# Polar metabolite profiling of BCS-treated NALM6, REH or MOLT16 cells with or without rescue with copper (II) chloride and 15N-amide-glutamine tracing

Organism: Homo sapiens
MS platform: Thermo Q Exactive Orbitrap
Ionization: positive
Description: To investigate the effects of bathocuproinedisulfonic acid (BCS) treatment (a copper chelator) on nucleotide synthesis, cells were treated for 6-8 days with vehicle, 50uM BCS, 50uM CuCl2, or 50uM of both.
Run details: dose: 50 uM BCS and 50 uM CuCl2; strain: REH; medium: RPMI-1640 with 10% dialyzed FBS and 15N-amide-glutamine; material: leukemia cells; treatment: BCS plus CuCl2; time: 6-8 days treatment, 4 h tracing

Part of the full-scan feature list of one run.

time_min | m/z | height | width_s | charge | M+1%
2.41 | 212.114 | 1.9e5 | 12 | - | -
2.41 | 182.104 | 1.8e5 | 34 | - | -
2.41 | 196.097 | 1.8e5 | 22 | - | -
2.41 | 221.103 | 1.8e5 | 16 | - | -
2.41 | 302.195 | 1.7e5 | 12 | - | -
2.41 | 338.097 | 1.7e5 | 12 | - | -
2.41 | 250.118 | 1.6e5 | 46 | - | -
2.41 | 186.088 | 1.4e5 | 18 | - | -
2.44 | 446.992 | 7.7e5 | 7 | - | -
2.44 | 280.092 | 5.5e5 | 6 | - | -
2.44 | 460.082 | 4.6e5 | 12 | - | -
2.44 | 555.043 | 4.4e5 | 7 | - | -
2.44 | 194.104 | 4.1e5 | 26 | - | -
2.44 | 529.049 | 3.9e5 | 13 | - | -
2.44 | 432.085 | 3.7e5 | 9 | - | -
2.44 | 147.056 | 3.6e5 | 9 | - | -
2.44 | 814.683 | 3.6e5 | 13 | - | -
2.44 | 309.107 | 3.2e5 | 9 | - | -
2.44 | 870.991 | 3.0e5 | 9 | - | -
2.44 | 150.079 | 2.7e5 | 12 | - | -
2.44 | 398.046 | 2.6e5 | 13 | - | -
2.44 | 220.072 | 2.3e5 | 19 | - | -
2.44 | 365.008 | 2.3e5 | 7 | - | -
2.44 | 287.232 | 2.3e5 | 7 | - | -
2.44 | 224.114 | 2.2e5 | 25 | - | -
2.44 | 283.072 | 2.1e5 | 21 | - | -
2.44 | 300.289 | 2.0e5 | 19 | - | -
2.44 | 147.092 | 2.0e5 | 117 | - | -
2.44 | 310.110 | 1.8e5 | 46 | - | -
2.44 | 188.093 | 1.7e5 | 25 | - | -
2.44 | 221.170 | 1.6e5 | 10 | - | -
2.44 | 393.158 | 1.5e5 | 10 | - | -
2.44 | 219.135 | 1.3e5 | 16 | - | -
2.46 | 470.068 | 8.9e5 | 7 | 1 | 27
2.46 | 73.076 | 6.6e5 | 22 | - | -
2.46 | 193.109 | 6.6e5 | 9 | - | -
2.46 | 170.093 | 6.4e5 | 13 | - | -
2.46 | 165.077 | 5.9e5 | 29 | - | -
2.46 | 151.087 | 5.0e5 | 25 | - | -
2.46 | 462.966 | 4.8e5 | 7 | - | -
2.46 | 209.103 | 4.7e5 | 9 | - | -
2.46 | 220.119 | 4.6e5 | 22 | - | -
2.46 | 135.055 | 4.3e5 | 21 | - | -
2.46 | 123.067 | 4.1e5 | 12 | - | -
2.46 | 175.098 | 4.0e5 | 18 | - | -
2.46 | 191.093 | 3.5e5 | 16 | - | -
2.46 | 218.104 | 3.2e5 | 10 | - | -
2.46 | 236.114 | 3.0e5 | 22 | - | -
2.46 | 178.098 | 2.9e5 | 21 | - | -
2.46 | 223.119 | 2.9e5 | 12 | - | -
2.46 | 232.119 | 2.9e5 | 12 | - | -
2.46 | 211.119 | 2.9e5 | 19 | - | -
2.46 | 217.120 | 2.8e5 | 15 | - | -
2.46 | 222.099 | 2.8e5 | 10 | - | -
2.46 | 171.088 | 2.6e5 | 28 | - | -
2.46 | 169.072 | 2.5e5 | 25 | - | -
2.46 | 172.108 | 2.5e5 | 19 | - | -
2.46 | 205.109 | 2.4e5 | 29 | - | -
2.46 | 233.114 | 2.3e5 | 18 | - | -
2.46 | 196.109 | 2.3e5 | 13 | - | -
2.46 | 146.093 | 2.2e5 | 16 | - | -
2.46 | 177.077 | 2.2e5 | 26 | - | -
2.46 | 114.103 | 2.2e5 | 41 | - | -
2.46 | 210.099 | 2.1e5 | 28 | - | -
2.46 | 217.107 | 2.1e5 | 37 | - | -
2.46 | 250.129 | 2.1e5 | 15 | - | -
2.46 | 207.124 | 2.0e5 | 28 | - | -
2.46 | 100.051 | 2.0e5 | 26 | - | -
2.46 | 112.051 | 1.9e5 | 84 | - | -
2.46 | 151.050 | 1.9e5 | 24 | - | -
2.46 | 139.062 | 1.8e5 | 9 | - | -
2.46 | 130.061 | 1.8e5 | 90 | - | -
2.46 | 180.077 | 1.6e5 | 16 | - | -
2.46 | 216.124 | 1.5e5 | 21 | - | -
2.46 | 219.057 | 1.5e5 | 52 | - | -
2.46 | 169.145 | 1.4e5 | 10 | - | -
2.46 | 192.088 | 1.3e5 | 21 | - | -
2.46 | 84.044 | 1.2e5 | 18 | - | -
2.48 | 134.071 | 4.2e5 | 25 | - | -
2.51 | 114.092 | 8.6e5 | 28 | - | -
2.51 | 283.029 | 3.0e5 | 44 | - | -
2.51 | 413.125 | 2.0e5 | 16 | - | -
2.51 | 249.086 | 1.8e5 | 21 | - | -
2.51 | 721.555 | 1.4e5 | 10 | - | -
2.51 | 226.083 | 1.2e5 | 21 | - | -
2.53 | 128.118 | 8.9e5 | 18 | - | -
2.53 | 120.068 | 6.5e5 | 24 | - | -
2.53 | 190.098 | 6.3e5 | 21 | - | -
2.53 | 168.079 | 3.5e5 | 26 | - | -
2.53 | 271.055 | 2.0e5 | 16 | - | -
2.53 | 193.078 | 1.5e5 | 19 | - | -
2.53 | 327.007 | 1.5e5 | 27 | - | -
2.53 | 164.067 | 1.5e5 | 59 | - | -
2.53 | 237.196 | 1.3e5 | 29 | - | -
2.53 | 433.330 | 1.1e5 | 18 | - | -
2.53 | 227.103 | 9.6e4 | 13 | - | -
2.56 | 169.097 | 5.2e5 | 38 | - | -
2.56 | 221.092 | 1.6e5 | 22 | - | -
2.58 | 431.035 | 5.7e5 | 32 | - | -
2.58 | 138.092 | 2.4e5 | 40 | - | -
2.58 | 440.116 | 2.3e5 | 15 | - | -
2.58 | 208.016 | 2.1e5 | 25 | - | -
2.58 | 312.114 | 1.1e5 | 10 | - | -
2.61 | 543.067 | 6.0e5 | 18 | 1 | 34
2.61 | 208.108 | 2.4e5 | 25 | - | -
2.61 | 167.024 | 1.2e5 | 22 | - | -
2.61 | 242.175 | 1.2e5 | 10 | - | -
2.61 | 181.026 | 1.1e5 | 15 | - | -
2.63 | 241.081 | 2.8e5 | 26 | - | -
2.63 | 781.118 | 2.0e5 | 13 | - | -
2.63 | 100.076 | 1.3e5 | 15 | - | -
2.63 | 748.573 | 1.0e5 | 10 | - | -
2.68 | 324.063 | 2.2e5 | 27 | - | -
2.68 | 295.091 | 2.2e5 | 30 | - | -
2.68 | 194.081 | 1.5e5 | 21 | - | -
2.68 | 193.159 | 1.2e5 | 9 | - | -
2.70 | 351.081 | 8.3e5 | 18 | 1 | 20
2.70 | 279.097 | 5.2e5 | 27 | - | -
2.70 | 188.056 | 3.8e5 | 30 | - | -
2.70 | 251.102 | 3.4e5 | 27 | - | -
2.70 | 167.089 | 3.3e5 | 12 | - | -
2.70 | 168.123 | 3.0e5 | 13 | - | -
2.70 | 239.079 | 2.8e5 | 10 | - | -
2.70 | 229.070 | 2.0e5 | 25 | - | -
2.70 | 388.056 | 1.8e5 | 19 | - | -
2.70 | 420.318 | 1.3e5 | 12 | - | -
2.70 | 212.150 | 1.3e5 | 7 | - | -
2.70 | 290.240 | 1.1e5 | 13 | - | -
2.70 | 163.112 | 1.1e5 | 29 | - | -
2.73 | 170.045 | 6.9e5 | 25 | - | -
2.73 | 124.063 | 3.7e5 | 24 | - | -
2.73 | 583.002 | 2.5e5 | 30 | - | -
2.73 | 120.056 | 2.1e5 | 16 | - | -
2.73 | 178.159 | 1.0e5 | 22 | - | -
2.75 | 197.092 | 6.3e5 | 55 | - | -
2.75 | 235.913 | 2.8e5 | 18 | - | -
2.75 | 283.091 | 2.3e5 | 28 | - | -
2.75 | 103.955 | 2.3e5 | 24 | - | -
2.78 | 299.086 | 1.9e5 | 28 | - | -
2.78 | 585.001 | 1.4e5 | 19 | - | -
2.78 | 719.538 | 1.1e5 | 16 | - | -
2.78 | 212.114 | 9.4e4 | 12 | - | -
2.80 | 225.087 | 3.0e5 | 34 | - | -
2.80 | 300.089 | 1.4e5 | 10 | - | -
2.80 | 280.100 | 1.1e5 | 19 | - | -
2.80 | 814.685 | 1.1e5 | 10 | - | -
2.83 | 233.914 | 2.8e5 | 18 | - | -
2.83 | 123.075 | 1.1e5 | 12 | - | -
2.83 | 221.103 | 1.0e5 | 9 | - | -
2.83 | 198.088 | 9.3e4 | 15 | - | -
2.83 | 309.107 | 9.2e4 | 15 | - | -
2.85 | 309.226 | 9.4e4 | 19 | - | -
2.88 | 239.085 | 2.4e5 | 22 | - | -
2.88 | 208.155 | 1.7e5 | 22 | - | -
2.88 | 355.004 | 1.4e5 | 27 | - | -
2.88 | 298.095 | 9.8e4 | 13 | - | -
2.90 | 201.087 | 9.2e5 | 10 | - | -
2.90 | 227.066 | 9.0e5 | 25 | 1 | 12
2.90 | 278.112 | 1.6e5 | 24 | - | -
2.90 | 329.004 | 9.1e4 | 6 | - | -
2.93 | 417.020 | 8.4e5 | 27 | 1 | 22
2.93 | 118.050 | 1.7e5 | 10 | - | -
2.93 | 87.399 | 1.1e5 | 21 | - | -
2.95 | 341.042 | 9.2e5 | 22 | 1 | 14
2.95 | 363.024 | 2.3e5 | 19 | - | -
2.95 | 475.074 | 1.5e5 | 16 | - | -
2.95 | 134.081 | 1.5e5 | 19 | - | -
2.95 | 194.045 | 1.4e5 | 22 | - | -
2.95 | 445.051 | 1.0e5 | 10 | - | -
2.95 | 352.058 | 9.3e4 | 16 | - | -
2.98 | 200.056 | 4.2e5 | 24 | - | -
2.98 | 199.145 | 1.0e5 | 38 | - | -
3.00 | 554.105 | 5.4e5 | 40 | 1 | 27
3.00 | 396.084 | 5.1e5 | 21 | - | -
3.00 | 117.066 | 4.7e5 | 56 | - | -
3.00 | 269.076 | 2.4e5 | 24 | - | -
3.00 | 323.032 | 2.4e5 | 19 | - | -
3.00 | 239.079 | 2.0e5 | 15 | - | -
3.00 | 444.379 | 2.0e5 | 56 | - | -
3.00 | 173.201 | 1.9e5 | 106 | - | -
3.00 | 721.503 | 1.8e5 | 71 | - | -
3.00 | 139.062 | 1.6e5 | 25 | - | -
3.00 | 211.072 | 1.5e5 | 33 | - | -
3.00 | 132.077 | 1.4e5 | 19 | - | -
3.00 | 232.119 | 1.4e5 | 13 | - | -
3.00 | 98.048 | 1.4e5 | 19 | - | -
3.00 | 524.098 | 1.4e5 | 30 | - | -
3.00 | 100.087 | 1.4e5 | 79 | - | -
3.00 | 247.130 | 1.3e5 | 22 | - | -
3.00 | 212.114 | 1.2e5 | 24 | - | -
3.00 | 196.017 | 1.1e5 | 24 | - | -
3.00 | 107.060 | 1.1e5 | 27 | - | -
3.00 | 160.072 | 1.1e5 | 37 | - | -
3.02 | 130.098 | 5.2e5 | 30 | - | -
3.02 | 271.092 | 4.7e5 | 31 | - | -
3.02 | 167.101 | 3.8e5 | 46 | - | -
3.02 | 304.299 | 3.0e5 | 43 | - | -
3.02 | 114.055 | 2.5e5 | 40 | - | -
3.02 | 337.102 | 2.3e5 | 38 | - | -
3.02 | 144.113 | 1.8e5 | 25 | - | -
